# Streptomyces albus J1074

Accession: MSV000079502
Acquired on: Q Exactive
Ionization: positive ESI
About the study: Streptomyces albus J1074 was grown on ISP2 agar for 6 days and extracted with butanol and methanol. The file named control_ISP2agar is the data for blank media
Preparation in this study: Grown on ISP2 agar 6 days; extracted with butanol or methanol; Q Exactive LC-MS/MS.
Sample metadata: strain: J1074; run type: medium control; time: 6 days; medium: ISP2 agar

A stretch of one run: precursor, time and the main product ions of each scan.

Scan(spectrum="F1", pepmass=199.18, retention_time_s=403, msms={111.117: 100, 199.181: 92, 100.076: 66, 83.086: 20, 97.102: 8, 121.101: 5, 117.103: 4, 111.081: 4})

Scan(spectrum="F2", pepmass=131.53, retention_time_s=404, msms={88.005: 100, 97.010: 31, 115.964: 26, 121.966: 13, 90.904: 12, 113.964: 6, 86.097: 5, 116.973: 4})

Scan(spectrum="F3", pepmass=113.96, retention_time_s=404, msms={90.948: 100, 113.964: 73, 91.001: 28, 96.081: 16, 108.959: 4})

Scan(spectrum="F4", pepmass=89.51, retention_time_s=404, msms={87.005: 100, 87.506: 3})

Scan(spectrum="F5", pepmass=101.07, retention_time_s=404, msms={89.002: 100, 101.071: 86, 83.050: 75, 90.001: 34, 98.008: 27, 99.006: 14, 84.089: 12})

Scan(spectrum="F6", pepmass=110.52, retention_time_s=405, msms={87.005: 100, 88.005: 55, 97.010: 21, 96.010: 5, 90.948: 5})

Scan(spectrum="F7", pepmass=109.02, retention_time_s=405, msms={86.007: 100, 81.071: 10, 95.012: 5, 88.953: 4})

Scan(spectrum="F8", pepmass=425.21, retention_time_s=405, msms={365.193: 100, 425.215: 71, 281.136: 23, 371.225: 8, 233.133: 5, 364.983: 5})

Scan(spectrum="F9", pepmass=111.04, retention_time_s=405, msms={88.005: 100, 97.010: 27, 87.005: 3})

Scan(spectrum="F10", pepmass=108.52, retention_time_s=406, msms={86.007: 100, 85.007: 14, 81.070: 8, 95.012: 3})

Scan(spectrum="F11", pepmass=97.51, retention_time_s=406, msms={86.007: 100, 88.953: 12, 95.012: 8, 90.948: 5})

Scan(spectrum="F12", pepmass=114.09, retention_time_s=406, msms={114.092: 100, 90.948: 54, 91.001: 8, 96.081: 5, 108.959: 4, 97.065: 2})

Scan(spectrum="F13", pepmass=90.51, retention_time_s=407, msms={88.005: 100, 84.946: 12})

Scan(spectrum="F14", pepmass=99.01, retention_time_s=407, msms={87.005: 100, 88.005: 97, 81.070: 34, 97.010: 30, 90.948: 13, 96.010: 5})

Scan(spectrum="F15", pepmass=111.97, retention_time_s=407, msms={89.002: 100, 98.008: 33, 88.005: 8})

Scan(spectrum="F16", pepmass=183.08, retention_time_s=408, msms={113.964: 100, 105.034: 75, 141.959: 41, 183.081: 21, 131.974: 18, 159.969: 17, 155.975: 11, 90.948: 8, 177.956: 7, 130.967: 5, 148.977: 4, 97.969: 4, 137.964: 4, 88.933: 4, 102.949: 4, 89.940: 3})

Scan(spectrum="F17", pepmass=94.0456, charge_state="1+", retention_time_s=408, msms={82.014: 100, 80.035: 23})

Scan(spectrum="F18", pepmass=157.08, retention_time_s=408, msms={115.964: 100, 157.084: 72, 133.975: 11, 139.111: 9, 97.102: 4, 92.949: 4, 91.973: 4, 93.070: 3, 97.065: 3, 83.086: 3})

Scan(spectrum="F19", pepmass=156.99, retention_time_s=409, msms={115.964: 100, 133.975: 11, 92.949: 5, 83.086: 4, 97.102: 4, 95.086: 4})

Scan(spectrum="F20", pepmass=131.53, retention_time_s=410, msms={88.005: 100, 97.010: 31, 115.964: 25, 90.904: 12, 121.966: 11, 86.097: 6, 113.964: 6, 116.972: 5})

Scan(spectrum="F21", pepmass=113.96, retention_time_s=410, msms={90.948: 100, 113.964: 66, 91.001: 17, 108.959: 8, 100.006: 8, 96.081: 7})

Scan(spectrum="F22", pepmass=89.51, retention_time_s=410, msms={87.005: 100, 87.506: 3})

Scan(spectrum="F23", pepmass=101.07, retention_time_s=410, msms={89.003: 100, 83.050: 56, 101.071: 54, 98.008: 30, 90.001: 27, 84.089: 10, 99.007: 6})

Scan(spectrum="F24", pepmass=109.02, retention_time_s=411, msms={86.007: 100, 81.071: 11, 95.012: 7, 88.953: 4})

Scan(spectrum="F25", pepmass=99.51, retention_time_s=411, msms={88.005: 100, 97.010: 36, 81.070: 7, 83.086: 5})

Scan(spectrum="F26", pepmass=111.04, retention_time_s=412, msms={88.005: 100, 97.010: 39, 87.005: 3})

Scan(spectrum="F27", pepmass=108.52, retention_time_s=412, msms={86.007: 100, 85.007: 11, 95.012: 8, 81.070: 7})

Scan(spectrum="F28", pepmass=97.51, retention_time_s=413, msms={86.007: 100, 88.953: 9, 90.948: 7})

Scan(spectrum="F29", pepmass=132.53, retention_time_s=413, msms={89.002: 100, 98.008: 30, 117.960: 23, 86.097: 13, 88.022: 7, 88.005: 5, 121.966: 5, 118.968: 5, 101.011: 4})

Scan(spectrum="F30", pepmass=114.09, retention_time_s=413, msms={114.092: 100, 90.948: 44, 91.001: 15, 96.081: 5, 100.006: 3, 108.959: 3, 81.996: 1})

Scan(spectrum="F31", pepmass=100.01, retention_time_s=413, msms={88.005: 100, 89.002: 58, 83.086: 38, 97.010: 30, 98.008: 20, 86.004: 3, 84.946: 3})

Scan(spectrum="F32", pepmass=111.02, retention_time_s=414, msms={88.005: 100, 97.010: 37, 87.005: 3})

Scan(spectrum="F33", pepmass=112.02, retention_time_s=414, msms={89.002: 100, 98.008: 31, 88.005: 6})

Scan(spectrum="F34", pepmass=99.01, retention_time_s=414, msms={88.005: 100, 87.005: 93, 97.010: 49, 81.070: 27, 90.948: 13, 96.010: 6})

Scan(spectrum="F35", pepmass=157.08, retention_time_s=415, msms={115.964: 100, 157.084: 63, 133.975: 12, 97.065: 5, 139.111: 4, 97.102: 4, 111.117: 4, 92.949: 3, 111.081: 3})

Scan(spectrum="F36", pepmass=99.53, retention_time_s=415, msms={88.005: 100, 97.010: 36, 81.070: 7, 83.086: 3})

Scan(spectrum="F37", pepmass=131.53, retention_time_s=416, msms={88.005: 100, 97.010: 26, 115.964: 25, 121.966: 12, 90.904: 9, 86.097: 5, 116.973: 4, 113.964: 4})

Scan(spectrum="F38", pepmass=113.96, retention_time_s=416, msms={90.948: 100, 113.964: 60, 91.001: 20, 96.081: 7, 108.959: 6, 100.006: 6, 90.001: 5, 97.065: 3})

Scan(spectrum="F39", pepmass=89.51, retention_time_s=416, msms={87.005: 100})

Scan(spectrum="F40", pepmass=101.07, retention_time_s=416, msms={89.002: 100, 101.071: 64, 83.050: 45, 98.008: 26, 90.001: 22, 99.006: 9, 84.089: 4})

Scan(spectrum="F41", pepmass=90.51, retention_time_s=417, msms={88.005: 100, 84.946: 8})

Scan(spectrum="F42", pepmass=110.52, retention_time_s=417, msms={87.005: 100, 88.005: 92, 97.010: 33, 96.010: 5, 90.948: 4})

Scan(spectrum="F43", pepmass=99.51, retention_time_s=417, msms={88.005: 100, 97.010: 34, 81.070: 4, 83.086: 4, 84.946: 3})

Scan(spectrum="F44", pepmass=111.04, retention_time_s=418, msms={88.005: 100, 97.010: 39, 87.005: 3})

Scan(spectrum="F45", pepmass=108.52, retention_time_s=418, msms={86.007: 100, 85.007: 22, 81.070: 12, 88.005: 4, 88.953: 3, 95.012: 3})

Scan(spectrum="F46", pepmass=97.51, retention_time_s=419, msms={86.007: 100})

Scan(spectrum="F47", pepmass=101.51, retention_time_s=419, msms={90.001: 100, 88.024: 75, 83.050: 59, 99.006: 21, 89.002: 6})

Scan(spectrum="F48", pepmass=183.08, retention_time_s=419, msms={113.964: 100, 105.034: 76, 141.959: 40, 183.081: 21, 159.969: 17, 131.974: 17, 155.974: 15, 90.948: 8, 177.956: 8, 130.967: 5, 137.964: 4, 159.946: 4, 97.969: 4, 148.977: 4, 102.948: 4, 114.948: 3})

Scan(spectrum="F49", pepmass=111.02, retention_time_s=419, msms={88.005: 100, 97.010: 35})

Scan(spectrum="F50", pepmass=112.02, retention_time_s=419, msms={89.002: 100, 98.008: 35, 88.005: 6})

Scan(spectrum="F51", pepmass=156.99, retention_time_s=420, msms={115.964: 100, 133.975: 16, 92.949: 7, 97.102: 3})

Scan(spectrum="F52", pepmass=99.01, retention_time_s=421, msms={88.005: 100, 87.005: 69, 97.010: 43, 81.070: 26, 90.948: 8, 96.010: 6})

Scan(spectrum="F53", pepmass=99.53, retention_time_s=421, msms={88.005: 100, 97.010: 39, 81.070: 5, 83.086: 3})

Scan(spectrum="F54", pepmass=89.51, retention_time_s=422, msms={87.005: 100})

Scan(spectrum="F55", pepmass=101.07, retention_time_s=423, msms={89.002: 100, 101.071: 69, 83.050: 49, 98.008: 33, 90.001: 33, 99.006: 5, 84.090: 4})

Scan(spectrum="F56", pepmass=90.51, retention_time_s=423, msms={88.005: 100, 84.946: 10})

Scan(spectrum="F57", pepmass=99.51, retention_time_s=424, msms={88.005: 100, 97.010: 35, 81.070: 5, 83.086: 4})

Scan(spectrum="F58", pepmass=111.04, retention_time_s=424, msms={88.005: 100, 97.010: 37})

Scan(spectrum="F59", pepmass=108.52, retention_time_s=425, msms={86.007: 100, 85.007: 29, 81.070: 8, 88.953: 4})

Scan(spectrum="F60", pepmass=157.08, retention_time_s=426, msms={115.964: 100, 157.084: 42, 133.975: 17, 92.949: 7})

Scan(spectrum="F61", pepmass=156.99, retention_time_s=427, msms={115.964: 100, 133.975: 15, 92.949: 7})

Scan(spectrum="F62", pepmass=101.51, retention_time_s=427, msms={90.001: 100, 83.050: 59, 88.024: 54, 99.006: 30, 84.089: 10, 84.045: 5})

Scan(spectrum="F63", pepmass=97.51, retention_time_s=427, msms={86.007: 100, 85.101: 7})

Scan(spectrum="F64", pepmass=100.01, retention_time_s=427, msms={88.005: 100, 89.002: 68, 97.010: 33, 83.086: 27, 98.008: 19})

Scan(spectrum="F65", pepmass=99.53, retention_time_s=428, msms={88.005: 100, 97.010: 38, 81.070: 4, 83.086: 3})

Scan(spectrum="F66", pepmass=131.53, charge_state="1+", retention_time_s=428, msms={88.005: 100, 97.010: 27, 115.964: 27, 121.966: 6, 116.972: 5, 86.097: 4, 90.904: 3})

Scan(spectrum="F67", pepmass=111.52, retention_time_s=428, msms={88.005: 100, 89.002: 55, 97.010: 38, 98.008: 22})

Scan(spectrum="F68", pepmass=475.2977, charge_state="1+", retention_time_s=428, msms={307.109: 100, 363.172: 90, 251.047: 44})

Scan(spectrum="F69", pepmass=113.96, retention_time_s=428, msms={90.948: 100, 113.964: 65, 91.001: 34, 96.081: 13, 100.006: 10, 108.959: 8})

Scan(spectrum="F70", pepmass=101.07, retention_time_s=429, msms={89.002: 100, 101.071: 65, 90.001: 38, 83.050: 37, 98.008: 33, 99.006: 11, 84.090: 9})

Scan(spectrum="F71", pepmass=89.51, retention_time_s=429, msms={87.005: 100})

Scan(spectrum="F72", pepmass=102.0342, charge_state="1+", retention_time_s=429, msms={88.024: 100, 90.001: 44, 99.007: 20, 91.001: 5, 84.052: 4})

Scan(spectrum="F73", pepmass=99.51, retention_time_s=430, msms={88.005: 100, 97.010: 42, 81.070: 3})

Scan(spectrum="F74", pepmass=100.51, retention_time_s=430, msms={89.002: 100, 98.008: 32, 83.086: 13, 83.050: 5, 88.005: 3})
